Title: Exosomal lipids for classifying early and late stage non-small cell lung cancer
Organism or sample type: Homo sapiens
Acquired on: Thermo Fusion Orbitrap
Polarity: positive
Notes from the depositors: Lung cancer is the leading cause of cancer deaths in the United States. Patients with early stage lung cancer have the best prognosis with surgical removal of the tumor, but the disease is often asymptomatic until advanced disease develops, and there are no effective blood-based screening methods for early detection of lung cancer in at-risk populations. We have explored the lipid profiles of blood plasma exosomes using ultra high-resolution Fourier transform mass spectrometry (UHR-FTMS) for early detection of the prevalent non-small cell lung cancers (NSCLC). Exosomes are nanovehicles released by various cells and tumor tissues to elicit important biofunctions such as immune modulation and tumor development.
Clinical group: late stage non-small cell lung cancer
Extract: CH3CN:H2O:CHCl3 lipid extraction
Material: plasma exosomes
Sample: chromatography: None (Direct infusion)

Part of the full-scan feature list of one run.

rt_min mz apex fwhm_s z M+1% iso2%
0.88 590.854 2.7e4 32 - - -
1.06 379.917 2.8e4 59 - - -
1.06 664.887 2.6e4 49 - - -
1.06 631.118 2.4e4 38 - - -
1.15 692.634 2.9e4 43 - - -
1.15 251.185 2.8e4 49 - - -
1.15 386.326 2.7e4 59 - - -
1.24 874.786 5.4e5 38 - - -
1.33 909.786 3.1e4 22 - - -
1.42 807.511 2.6e4 54 - - -
1.69 883.773 2.6e4 38 - - -
1.69 692.480 2.3e4 65 - - -
1.78 485.290 2.6e4 75 - - -
1.78 901.726 2.4e4 81 - - -
1.87 852.795 2.6e4 54 - - -
2.05 731.606 3.3e4 49 - - -
2.05 430.389 3.2e4 65 - - -
2.05 759.588 3.2e4 92 - - -
2.05 392.314 2.7e4 65 - - -
2.14 251.164 3.2e4 75 - - -
2.14 856.745 3.1e4 173 - - -
2.14 445.288 3.0e4 156 - - -
2.14 388.342 2.8e4 54 - - -
2.23 850.786 1.5e5 81 - - -
2.23 1212.484 4.2e4 43 - - -
2.23 226.180 3.6e4 49 - - -
2.23 185.117 3.5e4 232 - - -
2.23 833.824 2.8e4 49 - - -
2.23 474.291 2.5e4 54 - - -
2.32 524.371 3.7e4 97 - - -
2.32 528.393 3.5e4 32 - - -
2.32 518.317 3.5e4 59 - - -
2.32 852.796 3.1e4 81 - - -
2.32 587.549 3.0e4 97 - - -
2.32 301.141 2.8e4 81 - - -
2.50 561.874 4.1e4 167 - - -
2.59 850.786 1.6e5 173 - - -
2.59 601.763 4.2e4 92 - - -
2.59 821.742 4.0e4 156 - - -
2.59 332.292 2.5e4 54 - - -
